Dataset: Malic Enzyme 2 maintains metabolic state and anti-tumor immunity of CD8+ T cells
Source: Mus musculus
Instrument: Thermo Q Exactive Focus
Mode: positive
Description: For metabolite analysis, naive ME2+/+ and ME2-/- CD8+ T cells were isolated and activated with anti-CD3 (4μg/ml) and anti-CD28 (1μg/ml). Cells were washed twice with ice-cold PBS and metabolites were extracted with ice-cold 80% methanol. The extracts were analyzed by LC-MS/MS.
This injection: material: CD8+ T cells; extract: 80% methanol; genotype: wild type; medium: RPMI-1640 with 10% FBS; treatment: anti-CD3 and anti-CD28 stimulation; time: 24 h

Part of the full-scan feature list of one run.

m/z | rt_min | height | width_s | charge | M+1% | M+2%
177.007 | 11.46 | 4.0e5 | 44 | - | - | -
263.985 | 11.46 | 2.3e5 | 42 | 1 | 29 | -
176.023 | 11.48 | 4.3e5 | 68 | - | - | -
318.113 | 11.48 | 3.5e5 | 13 | - | - | -
300.024 | 11.48 | 2.2e5 | 39 | - | - | -
154.977 | 11.48 | 1.4e5 | 38 | - | - | -
181.982 | 11.48 | 1.4e5 | 4 | - | - | -
687.216 | 11.48 | 1.4e5 | 7 | - | - | -
200.023 | 11.49 | 2.1e6 | 64 | - | - | -
182.081 | 11.49 | 1.0e6 | 20 | - | - | -
269.933 | 11.49 | 2.1e5 | 22 | - | - | -
196.918 | 11.49 | 1.5e5 | 40 | - | - | -
207.028 | 11.49 | 1.2e5 | 27 | - | - | -
128.018 | 11.52 | 7.3e5 | 13 | - | - | -
204.996 | 11.52 | 5.3e5 | 16 | - | - | -
184.045 | 11.52 | 4.6e5 | 14 | - | - | -
165.054 | 11.52 | 2.5e5 | 13 | - | - | -
350.958 | 11.52 | 1.6e5 | 20 | - | - | -
309.926 | 11.52 | 1.5e5 | 34 | - | - | -
105.996 | 11.52 | 1.5e5 | 66 | - | - | -
181.981 | 11.52 | 1.3e5 | 5 | - | - | -
189.018 | 11.52 | 1.3e5 | 24 | - | - | -
237.945 | 11.52 | 1.3e5 | 41 | - | - | -
241.000 | 11.52 | 1.1e5 | 36 | - | - | -
392.969 | 11.52 | 1.1e5 | 22 | - | - | -
169.986 | 11.54 | 2.3e6 | 7 | - | - | -
148.004 | 11.54 | 2.0e6 | 14 | - | - | -
246.022 | 11.54 | 4.7e5 | 22 | - | - | -
136.076 | 11.54 | 1.7e5 | 31 | - | - | -
322.990 | 11.54 | 1.5e5 | 40 | - | - | -
105.104 | 11.55 | 4.0e5 | 16 | - | - | -
203.961 | 11.55 | 1.6e5 | 18 | - | - | -
351.936 | 11.55 | 1.3e5 | 16 | - | - | -
171.149 | 11.57 | 9.4e5 | 26 | - | - | -
218.034 | 11.57 | 4.5e5 | 44 | - | - | -
158.996 | 11.57 | 3.2e5 | 67 | - | - | -
241.050 | 11.57 | 3.0e5 | 31 | - | - | -
202.056 | 11.57 | 2.3e5 | 40 | - | - | -
310.966 | 11.57 | 2.1e5 | 22 | - | - | -
174.014 | 11.57 | 1.8e5 | 10 | - | - | -
206.027 | 11.57 | 1.4e5 | 44 | - | - | -
327.975 | 11.58 | 3.3e5 | 21 | - | - | -
229.994 | 11.58 | 1.5e5 | 26 | - | - | -
179.994 | 11.58 | 1.4e5 | 65 | - | - | -
139.998 | 11.58 | 1.3e5 | 16 | - | - | -
321.010 | 11.58 | 1.2e5 | 8 | - | - | -
122.081 | 11.60 | 1.2e6 | 8 | - | - | -
245.972 | 11.60 | 5.5e5 | 25 | - | - | -
223.006 | 11.60 | 2.9e5 | 26 | - | - | -
222.055 | 11.60 | 2.6e5 | 67 | - | - | -
181.982 | 11.60 | 1.4e5 | 6 | - | - | -
259.190 | 11.60 | 1.2e5 | 54 | - | - | -
128.954 | 11.61 | 1.1e6 | 5 | - | - | -
182.032 | 11.63 | 5.1e5 | 7 | - | - | -
117.102 | 11.64 | 5.7e5 | 5 | - | - | -
104.105 | 11.64 | 5.5e5 | 4 | - | - | -
144.982 | 11.66 | 5.8e5 | 23 | - | - | -
188.176 | 11.67 | 1.4e6 | 11 | - | - | -
74.096 | 11.67 | 8.9e5 | 7 | - | - | -
171.076 | 11.67 | 2.7e5 | 6 | - | - | -
126.111 | 11.67 | 2.1e5 | 22 | - | - | -
275.950 | 11.67 | 1.6e5 | 32 | - | - | -
204.996 | 11.69 | 4.5e5 | 9 | - | - | -
134.081 | 11.69 | 3.8e5 | 9 | - | - | -
209.978 | 11.69 | 3.5e5 | 29 | - | - | -
315.943 | 11.69 | 2.0e5 | 13 | - | - | -
127.021 | 11.69 | 1.6e5 | 13 | - | - | -
150.000 | 11.69 | 1.2e5 | 11 | - | - | -
503.972 | 11.69 | 1.2e5 | 10 | - | - | -
416.930 | 11.69 | 1.2e5 | 23 | - | - | -
194.122 | 11.70 | 1.3e6 | 16 | - | - | -
441.997 | 11.70 | 4.3e5 | 7 | - | - | -
108.011 | 11.70 | 2.9e5 | 20 | - | - | -
295.001 | 11.70 | 2.7e5 | 14 | - | - | -
143.049 | 11.70 | 2.3e5 | 15 | - | - | -
194.115 | 11.70 | 1.9e5 | 15 | - | - | -
422.947 | 11.70 | 1.6e5 | 9 | - | - | -
469.047 | 11.70 | 1.6e5 | 9 | - | - | -
435.980 | 11.70 | 1.5e5 | 9 | - | - | -
479.953 | 11.70 | 1.3e5 | 7 | - | - | -
316.982 | 11.72 | 1.1e6 | 11 | - | - | -
262.165 | 11.72 | 5.1e5 | 7 | 1 | 13 | -
420.015 | 11.72 | 4.6e5 | 6 | - | - | -
251.037 | 11.72 | 4.6e5 | 7 | - | - | -
251.989 | 11.72 | 3.1e5 | 27 | - | - | -
610.976 | 11.72 | 2.7e5 | 5 | - | - | -
398.033 | 11.72 | 2.5e5 | 6 | - | - | -
332.956 | 11.72 | 2.2e5 | 10 | - | - | -
171.982 | 11.72 | 1.9e5 | 26 | - | - | -
491.029 | 11.72 | 1.9e5 | 20 | - | - | -
457.962 | 11.72 | 1.9e5 | 10 | - | - | -
323.077 | 11.72 | 1.5e5 | 10 | - | - | -
588.994 | 11.72 | 1.4e5 | 5 | - | - | -
567.012 | 11.72 | 1.2e5 | 6 | - | - | -
604.959 | 11.72 | 1.1e5 | 9 | - | - | -
463.979 | 11.73 | 6.6e5 | 7 | - | - | -
185.960 | 11.73 | 3.8e5 | 28 | - | - | -
356.975 | 11.73 | 2.8e5 | 11 | - | - | -
475.064 | 11.73 | 1.5e5 | 7 | - | - | -
193.124 | 11.73 | 1.4e5 | 11 | - | - | -
